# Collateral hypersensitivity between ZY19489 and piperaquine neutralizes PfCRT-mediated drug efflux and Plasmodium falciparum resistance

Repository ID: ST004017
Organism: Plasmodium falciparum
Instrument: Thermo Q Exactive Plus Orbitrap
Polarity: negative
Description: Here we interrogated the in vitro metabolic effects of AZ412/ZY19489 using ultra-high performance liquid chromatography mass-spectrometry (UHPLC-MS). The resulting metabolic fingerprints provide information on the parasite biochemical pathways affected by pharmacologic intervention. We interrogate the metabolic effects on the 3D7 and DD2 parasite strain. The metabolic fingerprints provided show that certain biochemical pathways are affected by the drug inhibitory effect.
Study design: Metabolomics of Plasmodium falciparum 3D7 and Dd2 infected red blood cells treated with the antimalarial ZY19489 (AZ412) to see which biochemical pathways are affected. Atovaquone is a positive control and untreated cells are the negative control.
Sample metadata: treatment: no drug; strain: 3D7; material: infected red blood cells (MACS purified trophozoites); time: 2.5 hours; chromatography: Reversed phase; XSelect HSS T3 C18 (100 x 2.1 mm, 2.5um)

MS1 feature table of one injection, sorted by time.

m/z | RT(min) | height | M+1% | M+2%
463.369 | 21.69 | 6.7e4 | - | -
448.356 | 21.69 | 5.6e4 | - | -
286.240 | 21.70 | 4.1e5 | 17 | -
357.314 | 21.70 | 1.7e5 | 21 | -
470.398 | 21.70 | 1.2e5 | 27 | -
348.258 | 21.70 | 7.9e4 | - | -
473.398 | 21.70 | 6.9e4 | - | -
510.418 | 21.70 | 6.8e4 | - | -
486.393 | 21.71 | 2.6e5 | 29 | -
460.291 | 21.71 | 1.2e5 | - | -
556.472 | 21.71 | 5.9e4 | - | -
416.285 | 21.72 | 1.6e5 | - | -
510.429 | 21.72 | 6.9e4 | - | -
459.295 | 21.72 | 5.7e4 | - | -
373.272 | 21.73 | 1.4e5 | - | -
468.383 | 21.73 | 5.7e4 | - | -
426.372 | 21.73 | 5.5e4 | - | -
481.367 | 21.74 | 2.0e5 | 26 | -
338.272 | 21.74 | 1.3e5 | 23 | -
395.246 | 21.74 | 9.3e4 | - | -
452.340 | 21.74 | 7.3e4 | - | -
597.307 | 21.75 | 2.7e5 | 27 | -
579.477 | 21.75 | 1.3e5 | 34 | -
442.367 | 21.76 | 1.3e5 | - | -
425.377 | 21.76 | 6.2e4 | - | -
399.306 | 21.77 | 2.6e5 | - | -
443.313 | 21.77 | 1.3e5 | 23 | -
500.372 | 21.77 | 1.2e5 | 25 | -
478.319 | 21.77 | 6.2e4 | - | -
478.392 | 21.77 | 6.2e4 | - | -
451.356 | 21.78 | 1.4e5 | - | -
297.281 | 21.78 | 7.2e4 | - | -
425.268 | 21.78 | 5.5e4 | - | -
442.316 | 21.78 | 5.2e4 | - | -
474.398 | 21.79 | 5.3e5 | - | -
519.401 | 21.79 | 3.8e5 | 28 | -
518.405 | 21.79 | 2.0e5 | - | -
377.283 | 21.79 | 7.0e4 | - | -
499.341 | 21.79 | 6.5e4 | - | -
317.261 | 21.79 | 5.6e4 | - | -
272.224 | 21.80 | 4.8e5 | 15 | -
509.365 | 21.80 | 3.8e5 | 29 | -
495.380 | 21.80 | 3.5e5 | 23 | -
425.260 | 21.80 | 1.0e5 | - | -
334.242 | 21.80 | 9.6e4 | - | -
378.250 | 21.80 | 7.5e4 | - | -
827.761 | 21.80 | 6.7e4 | 50 | -
455.424 | 21.81 | 4.9e5 | 29 | -
339.303 | 21.81 | 2.4e5 | 25 | -
522.286 | 21.81 | 2.3e5 | 23 | -
517.441 | 21.81 | 1.0e5 | 27 | -
295.240 | 21.81 | 5.9e4 | - | -
449.353 | 21.81 | 5.6e4 | - | -
412.273 | 21.81 | 5.2e4 | - | -
483.346 | 21.82 | 3.9e5 | 29 | -
471.419 | 21.82 | 6.6e4 | - | -
561.448 | 21.82 | 6.6e4 | - | -
606.452 | 21.82 | 5.3e4 | - | -
428.315 | 21.83 | 3.6e5 | 22 | -
459.338 | 21.84 | 1.8e5 | 26 | 30
596.576 | 21.84 | 1.3e5 | 42 | -
423.361 | 21.84 | 5.8e4 | - | -
552.440 | 21.85 | 6.3e4 | - | -
304.230 | 21.86 | 2.1e5 | 21 | -
554.493 | 21.86 | 2.0e5 | 34 | -
447.363 | 21.87 | 1.3e5 | 25 | -
359.294 | 21.87 | 1.3e5 | - | -
299.260 | 21.87 | 1.0e5 | - | -
388.288 | 21.87 | 5.3e4 | - | -
457.403 | 21.88 | 3.5e5 | 30 | -
443.387 | 21.88 | 1.1e5 | 24 | -
531.457 | 21.89 | 4.6e5 | 31 | -
530.461 | 21.89 | 1.2e5 | - | -
559.435 | 21.89 | 1.1e5 | 32 | -
389.291 | 21.89 | 1.0e5 | - | -
575.464 | 21.89 | 6.8e4 | - | -
433.359 | 21.90 | 1.1e5 | - | -
496.378 | 21.90 | 6.7e4 | - | -
365.283 | 21.91 | 9.7e4 | - | -
565.428 | 21.91 | 8.6e4 | 32 | -
551.443 | 21.91 | 7.3e4 | - | -
393.351 | 21.91 | 7.0e4 | - | -
392.330 | 21.91 | 6.1e4 | - | -
529.344 | 21.91 | 5.4e4 | - | -
614.515 | 21.91 | 5.3e4 | 40 | -
782.502 | 21.92 | 6.2e4 | - | -
382.298 | 21.93 | 2.9e5 | 25 | -
297.245 | 21.93 | 2.2e5 | 20 | -
344.287 | 21.94 | 1.5e5 | - | -
408.314 | 21.94 | 9.2e4 | 28 | -
443.307 | 21.94 | 5.3e4 | - | -
351.223 | 21.95 | 2.7e5 | 18 | -
431.343 | 21.96 | 2.6e5 | 28 | 28
346.241 | 21.96 | 1.6e5 | 23 | -
445.323 | 21.96 | 1.5e5 | 26 | 45
365.269 | 21.96 | 1.4e5 | - | -
445.359 | 21.96 | 1.2e5 | 22 | 29
379.254 | 21.97 | 1.2e5 | 22 | -
509.434 | 21.97 | 7.5e4 | - | -
538.461 | 21.97 | 6.4e4 | - | -
484.378 | 21.98 | 3.9e5 | 28 | -
476.281 | 21.98 | 2.1e5 | 27 | 30
521.398 | 21.98 | 1.9e5 | 30 | -
653.305 | 21.98 | 1.0e5 | 34 | -
460.334 | 21.98 | 6.8e4 | - | -
406.346 | 21.99 | 1.6e5 | 25 | -
500.326 | 21.99 | 6.4e4 | - | -
462.350 | 21.99 | 6.1e4 | - | -
321.212 | 22.00 | 3.1e5 | 19 | -
528.477 | 22.00 | 1.6e5 | 33 | -
485.362 | 22.01 | 3.4e5 | 28 | -
327.256 | 22.01 | 2.4e5 | 21 | -
427.357 | 22.01 | 6.1e4 | - | -
363.254 | 22.01 | 5.3e4 | - | -
343.268 | 22.02 | 2.0e5 | - | -
444.346 | 22.02 | 1.0e5 | - | -
431.306 | 22.02 | 9.7e4 | 25 | 29
391.311 | 22.02 | 7.5e4 | - | -
434.293 | 22.02 | 6.5e4 | - | -
455.351 | 22.03 | 2.5e5 | 29 | -
323.272 | 22.03 | 7.8e4 | - | -
470.435 | 22.04 | 5.6e4 | - | -
299.260 | 22.05 | 1.1e5 | - | -
363.223 | 22.05 | 8.8e4 | - | -
538.424 | 22.05 | 8.7e4 | - | -
317.214 | 22.06 | 3.5e5 | 22 | -
481.403 | 22.06 | 1.9e5 | 29 | -
336.256 | 22.06 | 8.8e4 | - | -
338.272 | 22.06 | 7.7e4 | - | -
428.377 | 22.06 | 5.6e4 | - | -
498.357 | 22.07 | 1.2e5 | - | -
539.445 | 22.07 | 6.6e4 | - | -
532.420 | 22.08 | 4.5e5 | - | -
561.408 | 22.08 | 1.0e5 | 33 | -
758.501 | 22.08 | 8.1e4 | 50 | -
604.420 | 22.08 | 6.6e4 | - | -
343.298 | 22.08 | 5.8e4 | - | -
855.792 | 22.09 | 3.9e5 | 56 | 16
877.774 | 22.09 | 1.9e5 | 58 | 16
759.669 | 22.09 | 1.3e5 | 45 | -
485.352 | 22.09 | 1.1e5 | 28 | 34
560.412 | 22.09 | 7.9e4 | - | -
463.369 | 22.09 | 7.3e4 | - | -
503.426 | 22.10 | 1.3e5 | - | -
625.339 | 22.10 | 1.2e5 | 26 | -
495.381 | 22.10 | 1.1e5 | 21 | -
531.424 | 22.10 | 6.6e4 | - | -
547.432 | 22.10 | 5.4e4 | - | -
605.415 | 22.10 | 5.4e4 | - | -
321.245 | 22.11 | 6.1e4 | - | -
586.519 | 22.11 | 5.5e4 | - | -
387.325 | 22.12 | 1.1e5 | - | -
427.299 | 22.12 | 5.8e4 | 62 | -
568.508 | 22.13 | 4.7e5 | 36 | 7
783.698 | 22.13 | 7.3e4 | 56 | -
630.526 | 22.13 | 6.2e4 | 40 | -
526.461 | 22.14 | 4.4e5 | 34 | 5
297.245 | 22.14 | 2.0e5 | 22 | -
478.393 | 22.14 | 1.5e5 | 29 | -
477.336 | 22.14 | 7.3e4 | - | -
329.193 | 22.14 | 6.0e4 | - | -
391.276 | 22.15 | 5.1e5 | 19 | 32
455.424 | 22.15 | 2.6e5 | 30 | -
492.408 | 22.16 | 3.6e5 | 33 | -
401.304 | 22.16 | 1.3e5 | 23 | -
517.441 | 22.16 | 6.1e4 | 38 | -
395.249 | 22.17 | 1.6e5 | 23 | -
414.289 | 22.17 | 1.4e5 | 23 | -
373.309 | 22.17 | 1.1e5 | 22 | -
354.267 | 22.17 | 9.2e4 | - | -
482.399 | 22.18 | 1.9e5 | 30 | -
531.457 | 22.18 | 7.6e4 | 28 | -
365.283 | 22.18 | 7.4e4 | - | -
458.354 | 22.18 | 6.4e4 | - | -
483.383 | 22.20 | 3.8e5 | 28 | -
444.347 | 22.21 | 1.6e5 | 19 | -
510.419 | 22.21 | 6.9e4 | 33 | -
589.407 | 22.21 | 5.3e4 | - | -
411.325 | 22.22 | 3.1e5 | 23 | -
497.399 | 22.23 | 1.9e5 | 29 | -
466.367 | 22.23 | 1.5e5 | 26 | -
571.446 | 22.23 | 9.0e4 | 30 | -
582.452 | 22.25 | 8.7e4 | 35 | -
376.324 | 22.25 | 6.0e4 | - | -
447.346 | 22.26 | 1.7e5 | 23 | 20
469.404 | 22.27 | 5.1e5 | 28 | 4
441.409 | 22.27 | 1.2e5 | 29 | -
445.359 | 22.27 | 1.1e5 | 25 | 31
269.250 | 22.29 | 2.9e5 | 20 | -
380.283 | 22.29 | 1.5e5 | 20 | -
299.261 | 22.29 | 1.4e5 | 19 | -
472.378 | 22.30 | 1.3e5 | 26 | -
380.263 | 22.30 | 1.2e5 | 23 | -
435.362 | 22.30 | 1.1e5 | 30 | -
424.271 | 22.30 | 6.7e4 | - | -
439.276 | 22.31 | 1.2e5 | - | -
447.339 | 22.33 | 2.8e5 | 26 | 26
339.304 | 22.33 | 1.3e5 | 22 | -
460.321 | 22.33 | 1.2e5 | 24 | -
454.356 | 22.34 | 3.2e5 | 28 | -
